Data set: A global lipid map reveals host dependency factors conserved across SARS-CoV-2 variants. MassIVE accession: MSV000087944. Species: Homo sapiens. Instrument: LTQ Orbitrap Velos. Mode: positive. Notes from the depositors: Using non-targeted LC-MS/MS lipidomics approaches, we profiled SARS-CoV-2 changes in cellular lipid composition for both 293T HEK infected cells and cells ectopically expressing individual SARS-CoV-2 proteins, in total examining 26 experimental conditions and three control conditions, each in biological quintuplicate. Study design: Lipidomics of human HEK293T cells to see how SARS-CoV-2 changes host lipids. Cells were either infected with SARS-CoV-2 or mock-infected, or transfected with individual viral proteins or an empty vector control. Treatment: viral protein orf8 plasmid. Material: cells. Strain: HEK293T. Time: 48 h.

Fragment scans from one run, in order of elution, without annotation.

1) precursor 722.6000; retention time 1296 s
```text
184.074 [10000]
185.078 [2612]
186.079 [1072]
```

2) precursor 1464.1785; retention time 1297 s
```text
720.583 [10000]
734.619 [1181]
744.571 [6543]
745.407 [202]
758.566 [1282]
903.589 [463]
927.105 [219]
927.714 [712]
1405.186 [406]
```

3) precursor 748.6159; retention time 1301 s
```text
184.006 [10000]
185.021 [2590]
186.038 [956]
386.276 [394]
483.418 [226]
607.492 [659]
625.532 [343]
705.484 [5342]
```

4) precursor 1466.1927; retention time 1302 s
```text
720.565 [10000]
721.604 [854]
722.598 [322]
734.551 [1505]
744.582 [361]
745.811 [1271]
746.608 [9531]
760.622 [1700]
903.584 [677]
928.939 [217]
929.747 [659]
1407.251 [465]
```

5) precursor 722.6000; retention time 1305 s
```text
184.054 [10000]
185.038 [3049]
186.015 [1409]
705.516 [242]
```

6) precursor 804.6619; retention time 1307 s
```text
120.967 [1785]
134.104 [492]
146.984 [536]
164.010 [3333]
184.074 [10000]
185.079 [2561]
186.079 [1809]
210.787 [555]
211.989 [524]
221.195 [516]
324.022 [549]
385.277 [817]
386.009 [673]
386.280 [1853]
387.283 [1375]
402.864 [576]
415.326 [1090]
464.356 [570]
472.565 [597]
605.546 [614]
641.554 [1986]
663.537 [7520]
673.541 [566]
761.516 [1044]
```

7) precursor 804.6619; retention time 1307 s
```text
183.992 [996]
185.004 [399]
186.140 [626]
386.297 [880]
387.324 [540]
388.267 [479]
390.309 [2756]
415.361 [1764]
418.362 [1300]
419.278 [1825]
420.256 [1823]
464.459 [850]
465.404 [340]
490.338 [561]
605.605 [3633]
619.591 [5371]
645.898 [366]
656.888 [526]
663.576 [7520]
664.364 [1338]
681.687 [741]
744.850 [786]
745.598 [2296]
746.554 [4297]
761.452 [10000]
762.665 [790]
785.556 [428]
786.610 [2178]
```

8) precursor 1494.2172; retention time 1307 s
```text
746.586 [6343]
747.637 [10000]
748.645 [5210]
760.664 [960]
761.641 [1486]
762.654 [863]
929.954 [488]
930.761 [657]
931.764 [573]
1435.222 [576]
```

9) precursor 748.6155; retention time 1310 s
```text
184.075 [10000]
185.078 [2576]
186.079 [1050]
```

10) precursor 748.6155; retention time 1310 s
```text
184.056 [10000]
185.049 [2820]
186.023 [1105]
```

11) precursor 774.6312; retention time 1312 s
```text
184.026 [10000]
185.015 [1991]
186.026 [546]
633.609 [273]
731.527 [1495]
```

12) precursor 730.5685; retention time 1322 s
```text
339.345 [1716]
340.329 [2766]
341.337 [1616]
390.307 [6851]
391.339 [10000]
392.309 [6816]
712.615 [3291]
```

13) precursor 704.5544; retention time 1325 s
```text
339.318 [500]
340.334 [848]
341.339 [535]
364.295 [1499]
365.317 [2311]
366.328 [1558]
392.370 [464]
393.353 [696]
394.329 [407]
563.582 [10000]
686.608 [974]
```

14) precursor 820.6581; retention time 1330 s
```text
184.073 [1174]
478.442 [202]
615.722 [203]
633.604 [238]
635.699 [1196]
679.577 [1960]
760.606 [537]
761.636 [4954]
762.654 [10000]
777.521 [732]
802.725 [526]
```

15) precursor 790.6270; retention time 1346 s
```text
184.046 [10000]
185.048 [1945]
186.043 [707]
506.222 [443]
746.566 [343]
747.566 [311]
```

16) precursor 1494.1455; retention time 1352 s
```text
492.453 [557]
605.640 [7031]
606.639 [10000]
607.558 [3525]
641.487 [234]
706.527 [270]
732.575 [235]
734.700 [732]
744.923 [880]
746.466 [4041]
747.650 [4038]
748.597 [1454]
760.550 [435]
774.546 [456]
802.930 [306]
837.445 [862]
1455.126 [626]
```

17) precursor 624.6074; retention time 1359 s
```text
264.236 [1949]
283.353 [7804]
295.092 [2957]
296.336 [2290]
297.350 [7754]
313.357 [2246]
323.363 [1959]
330.398 [1801]
338.253 [4757]
339.388 [1746]
340.285 [5591]
354.135 [2749]
367.215 [2349]
369.147 [1999]
409.416 [1655]
410.287 [2058]
493.235 [2037]
547.931 [2018]
548.681 [8512]
566.463 [10000]
567.514 [1758]
578.152 [1692]
588.769 [1970]
594.682 [2816]
605.781 [8198]
606.671 [4908]
607.499 [2299]
615.348 [2326]
```

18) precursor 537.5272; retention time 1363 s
```text
99.082 [1108]
113.041 [763]
123.097 [812]
125.164 [279]
127.139 [1213]
141.136 [1044]
151.130 [307]
155.183 [1556]
165.215 [293]
169.197 [1190]
225.226 [2502]
239.255 [1598]
257.248 [739]
263.285 [3135]
281.238 [10000]
282.289 [740]
297.334 [3271]
477.272 [339]
504.082 [201]
519.340 [1000]
520.230 [340]
```

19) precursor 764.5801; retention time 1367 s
```text
95.086 [329]
109.102 [232]
120.967 [1416]
121.102 [244]
135.118 [212]
145.999 [300]
164.009 [2385]
184.075 [1409]
185.078 [318]
250.255 [1149]
262.255 [10000]
264.270 [423]
279.270 [536]
280.265 [1145]
340.360 [298]
481.273 [468]
584.580 [274]
586.595 [436]
601.558 [546]
602.592 [360]
623.541 [852]
721.519 [2355]
```

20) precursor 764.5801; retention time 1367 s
```text
164.005 [205]
184.077 [484]
262.288 [4492]
386.272 [510]
572.623 [359]
584.608 [6382]
586.692 [922]
601.762 [345]
602.643 [2119]
623.600 [608]
639.709 [403]
641.621 [459]
721.550 [10000]
722.310 [345]
```

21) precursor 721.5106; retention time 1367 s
```text
184.046 [9595]
185.120 [1135]
279.318 [591]
439.654 [206]
441.368 [616]
457.245 [304]
465.532 [253]
467.394 [765]
481.406 [3574]
495.321 [403]
539.608 [214]
565.474 [302]
578.611 [541]
579.784 [1158]
580.626 [5459]
583.542 [287]
597.677 [1268]
601.582 [6113]
618.674 [245]
623.600 [10000]
660.126 [274]
661.607 [492]
663.420 [377]
677.768 [303]
702.681 [768]
703.623 [574]
```

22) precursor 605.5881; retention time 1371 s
```text
265.313 [309]
299.235 [7476]
300.308 [370]
341.317 [698]
345.318 [320]
346.364 [6235]
569.631 [516]
570.577 [10000]
586.863 [258]
588.508 [8687]
```

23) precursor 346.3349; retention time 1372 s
```text
84.094 [371]
93.043 [674]
95.109 [776]
98.078 [705]
99.068 [575]
106.968 [773]
109.142 [543]
110.126 [395]
111.141 [514]
112.135 [376]
113.134 [446]
114.123 [427]
121.056 [1815]
123.145 [360]
135.058 [2483]
136.155 [516]
139.158 [371]
144.183 [502]
149.106 [1199]
150.161 [516]
158.159 [643]
163.151 [587]
172.191 [858]
254.291 [5347]
271.264 [1936]
272.284 [10000]
290.365 [440]
328.372 [672]
```

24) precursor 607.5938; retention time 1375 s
```text
97.102 [398]
105.897 [335]
106.984 [372]
144.171 [319]
209.815 [433]
238.213 [506]
305.049 [526]
324.005 [540]
342.217 [336]
374.674 [345]
393.479 [350]
412.760 [362]
439.205 [1035]
452.009 [356]
471.859 [411]
495.269 [10000]
508.330 [421]
538.501 [435]
551.332 [6284]
592.809 [432]
```

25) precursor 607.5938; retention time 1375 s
```text
266.215 [208]
299.242 [2051]
300.250 [3875]
301.321 [2078]
302.318 [320]
346.301 [1519]
347.364 [2961]
348.315 [2472]
495.265 [1237]
537.635 [234]
550.624 [677]
551.371 [7373]
570.372 [397]
571.574 [1138]
572.569 [10000]
588.678 [228]
589.691 [1240]
590.576 [7583]
```

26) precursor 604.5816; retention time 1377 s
```text
247.254 [211]
252.282 [537]
264.224 [9585]
265.286 [633]
266.314 [203]
282.287 [873]
292.283 [218]
299.227 [3628]
340.378 [750]
345.275 [3772]
347.317 [236]
361.436 [275]
568.560 [473]
569.540 [4827]
574.582 [1204]
586.558 [10000]
587.511 [4900]
```

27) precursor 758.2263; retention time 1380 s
```text
91.058 [1035]
149.046 [4683]
167.057 [2625]
184.075 [1115]
221.086 [2756]
223.065 [395]
225.045 [3137]
239.097 [2761]
281.053 [3342]
285.012 [1343]
295.106 [304]
299.064 [10000]
326.967 [261]
341.020 [2047]
344.979 [1638]
355.072 [3833]
359.031 [7349]
400.987 [305]
415.040 [4846]
418.998 [286]
429.092 [1527]
460.955 [213]
475.007 [613]
503.110 [422]
```

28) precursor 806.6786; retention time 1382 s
```text
294.306 [454]
392.298 [10000]
415.347 [5620]
421.413 [339]
665.595 [817]
788.642 [1440]
```

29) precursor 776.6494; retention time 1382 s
```text
184.050 [10000]
185.054 [2240]
186.064 [662]
414.281 [848]
465.277 [251]
483.177 [554]
635.584 [1421]
653.613 [818]
733.512 [9966]
```

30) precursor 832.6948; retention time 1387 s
```text
184.072 [752]
390.383 [350]
415.360 [3621]
418.333 [8261]
444.420 [387]
446.497 [392]
447.428 [776]
448.475 [480]
492.546 [1135]
493.346 [448]
507.556 [331]
523.376 [1175]
551.433 [578]
579.453 [342]
647.703 [2511]
690.705 [776]
691.615 [5401]
730.682 [1588]
731.634 [4922]
745.669 [479]
750.725 [711]
769.588 [561]
772.741 [667]
773.593 [1173]
774.595 [10000]
775.701 [1333]
789.617 [1135]
814.684 [2321]
```

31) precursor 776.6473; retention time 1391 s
```text
184.017 [10000]
185.023 [2269]
186.053 [625]
732.641 [308]
733.510 [297]
```

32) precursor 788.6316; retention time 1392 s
```text
184.023 [1191]
392.304 [620]
589.528 [331]
730.050 [2603]
730.728 [10000]
```

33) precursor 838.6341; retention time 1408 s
```text
146.983 [10000]
265.254 [211]
467.256 [477]
633.586 [4290]
652.605 [211]
653.608 [819]
654.611 [2585]
655.564 [5479]
778.603 [1000]
779.560 [1665]
838.634 [691]
```

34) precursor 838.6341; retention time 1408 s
```text
655.709 [1705]
777.902 [674]
778.857 [4536]
779.896 [10000]
```

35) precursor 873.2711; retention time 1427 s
```text
91.941 [318]
120.967 [4990]
145.997 [699]
146.983 [1515]
164.009 [9404]
184.074 [2197]
241.988 [338]
361.347 [335]
423.385 [848]
429.234 [373]
458.838 [349]
463.224 [629]
499.318 [572]
509.439 [321]
512.832 [338]
543.343 [339]
595.919 [331]
709.617 [3494]
710.623 [2046]
731.599 [10000]
732.601 [6445]
788.559 [1423]
790.574 [578]
791.571 [597]
813.582 [1116]
814.582 [575]
829.591 [1310]
830.579 [667]
```

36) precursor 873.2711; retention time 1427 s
```text
591.551 [235]
687.752 [284]
709.713 [239]
731.598 [6421]
732.638 [4072]
749.678 [464]
750.619 [254]
788.655 [1055]
790.712 [1211]
791.619 [626]
812.710 [297]
813.658 [2627]
814.636 [1616]
815.663 [298]
829.561 [10000]
830.671 [3494]
854.782 [388]
855.633 [213]
```

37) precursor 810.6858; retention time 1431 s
```text
95.086 [449]
97.102 [344]
120.967 [1340]
133.087 [909]
146.983 [10000]
164.010 [2739]
165.093 [378]
184.074 [3875]
185.079 [764]
208.000 [958]
247.208 [630]
250.254 [471]
262.255 [4465]
264.271 [699]
265.255 [472]
291.234 [663]
417.339 [588]
418.345 [655]
419.349 [776]
467.257 [504]
605.546 [2893]
626.586 [1477]
627.533 [2377]
627.610 [5210]
647.601 [1738]
669.580 [2041]
750.587 [669]
751.575 [5054]
```

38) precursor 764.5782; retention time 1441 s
```text
146.983 [3235]
184.074 [264]
335.333 [203]
600.612 [373]
618.623 [285]
640.604 [10000]
```

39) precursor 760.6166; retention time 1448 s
```text
184.004 [3149]
294.289 [354]
295.354 [228]
340.359 [301]
364.287 [2051]
365.251 [2927]
366.291 [1184]
367.311 [2086]
368.332 [3035]
369.383 [2107]
390.405 [391]
391.322 [331]
392.288 [6860]
393.278 [10000]
394.274 [5405]
395.327 [726]
396.324 [1301]
397.324 [812]
420.295 [607]
421.338 [1262]
422.381 [654]
619.553 [1414]
741.694 [595]
742.599 [4373]
```

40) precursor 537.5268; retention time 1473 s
```text
99.102 [1790]
113.139 [1256]
123.093 [1195]
127.128 [1946]
137.147 [1230]
141.077 [2363]
155.190 [2323]
165.159 [564]
183.115 [1082]
221.261 [492]
225.227 [3486]
239.266 [2053]
253.249 [547]
263.330 [3811]
280.249 [873]
281.260 [10000]
282.353 [220]
297.281 [4133]
299.361 [748]
309.381 [226]
504.148 [277]
519.553 [726]
520.227 [354]
```

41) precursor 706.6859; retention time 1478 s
```text
150.085 [569]
152.181 [527]
167.875 [591]
168.125 [563]
168.979 [595]
184.074 [10000]
187.138 [564]
255.961 [564]
274.810 [615]
301.117 [574]
491.494 [615]
520.810 [916]
578.600 [577]
580.370 [1355]
665.600 [608]
```

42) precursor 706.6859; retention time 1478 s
```text
184.056 [9794]
185.083 [1157]
308.178 [786]
357.436 [1326]
397.354 [797]
423.429 [1237]
424.377 [599]
450.542 [597]
466.434 [722]
469.329 [1275]
512.601 [952]
548.504 [1139]
575.627 [535]
578.128 [934]
579.595 [5245]
580.392 [9691]
586.358 [623]
603.502 [1092]
624.656 [1542]
630.687 [10000]
632.541 [837]
646.500 [2349]
647.595 [580]
648.628 [7643]
664.538 [549]
675.728 [4887]
688.674 [3625]
689.588 [1689]
```

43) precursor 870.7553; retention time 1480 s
```text
184.049 [2069]
632.651 [2198]
650.635 [987]
794.669 [10000]
795.370 [272]
811.676 [1166]
812.699 [3652]
```

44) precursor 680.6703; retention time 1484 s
```text
312.859 [586]
330.375 [2047]
339.389 [518]
354.328 [578]
371.208 [574]
397.394 [594]
430.357 [467]
437.295 [377]
441.255 [597]
446.513 [977]
447.404 [446]
489.209 [492]
555.217 [950]
561.707 [1870]
580.427 [447]
583.539 [435]
593.644 [811]
604.625 [1820]
620.601 [550]
621.614 [376]
622.599 [1179]
623.623 [1021]
626.620 [1044]
644.773 [773]
645.493 [563]
662.648 [4260]
663.555 [10000]
671.794 [817]
```

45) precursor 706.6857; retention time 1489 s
```text
105.087 [329]
184.074 [10000]
260.048 [447]
287.805 [355]
324.034 [520]
357.361 [548]
423.668 [409]
452.386 [391]
454.229 [403]
580.366 [766]
598.914 [392]
607.547 [349]
669.373 [371]
```

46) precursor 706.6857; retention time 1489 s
```text
184.094 [7885]
309.042 [986]
336.765 [846]
356.422 [1123]
357.436 [2158]
363.312 [857]
432.123 [1018]
437.317 [805]
439.434 [738]
453.314 [1573]
454.436 [1357]
459.341 [952]
564.948 [1036]
576.723 [720]
579.626 [1462]
580.375 [10000]
618.615 [712]
630.144 [1584]
630.767 [5858]
634.686 [1168]
646.261 [1392]
648.399 [2587]
652.885 [1231]
663.638 [790]
675.794 [3542]
682.306 [899]
688.636 [7908]
689.713 [1905]
```

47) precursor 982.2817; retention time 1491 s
```text
149.046 [8645]
167.057 [3654]
221.085 [5618]
225.007 [1189]
225.044 [6290]
239.097 [6959]
240.098 [1845]
241.094 [1809]
281.053 [3219]
285.010 [2638]
299.064 [10000]
300.065 [3494]
301.063 [3136]
341.020 [2552]
344.980 [1166]
355.072 [6893]
356.072 [1902]
357.071 [2325]
359.030 [8538]
360.028 [4062]
361.027 [4784]
415.037 [2336]
416.039 [1633]
417.036 [2070]
429.093 [1772]
430.088 [1688]
630.744 [1186]
692.494 [1184]
```

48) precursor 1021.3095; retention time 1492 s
```text
431.260 [1211]
432.338 [969]
457.240 [1250]
627.593 [2512]
652.482 [944]
710.312 [1858]
711.472 [2803]
785.235 [1100]
838.779 [2078]
852.702 [1461]
857.600 [1531]
876.675 [2160]
881.793 [993]
883.144 [967]
921.914 [1361]
936.621 [2549]
938.861 [1810]
939.683 [2005]
941.782 [953]
958.549 [1056]
959.631 [1401]
961.622 [10000]
962.809 [3556]
965.394 [1320]
987.817 [1415]
990.112 [1090]
1002.985 [2441]
1003.882 [3952]
```

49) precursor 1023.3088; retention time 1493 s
```text
287.270 [461]
409.267 [343]
502.406 [315]
626.735 [291]
666.771 [519]
675.881 [600]
719.678 [431]
730.793 [755]
744.352 [290]
831.641 [864]
832.490 [685]
839.906 [3533]
840.852 [1403]
880.686 [443]
891.928 [315]
897.819 [616]
903.788 [354]
924.776 [445]
935.384 [801]
938.805 [1805]
940.802 [959]
955.541 [703]
963.754 [10000]
964.856 [8325]
974.800 [503]
991.991 [621]
1004.932 [967]
1005.892 [832]
```

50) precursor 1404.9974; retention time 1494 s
```text
460.156 [920]
513.509 [375]
611.455 [1164]
732.534 [881]
790.347 [609]
815.288 [859]
815.942 [322]
828.688 [877]
839.373 [324]
840.309 [339]
843.540 [581]
844.385 [1265]
851.296 [276]
857.375 [392]
858.182 [312]
872.617 [450]
897.377 [695]
1084.604 [302]
1094.548 [457]
1123.258 [270]
1150.562 [385]
1243.270 [438]
1356.269 [310]
1361.034 [1052]
1362.874 [1224]
1375.324 [789]
1386.981 [3149]
1405.011 [10000]
```

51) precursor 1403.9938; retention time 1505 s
```text
811.689 [3032]
829.541 [524]
831.253 [1306]
832.777 [520]
857.549 [1991]
869.500 [659]
881.688 [892]
940.537 [3438]
1346.069 [1034]
1404.004 [10000]
```
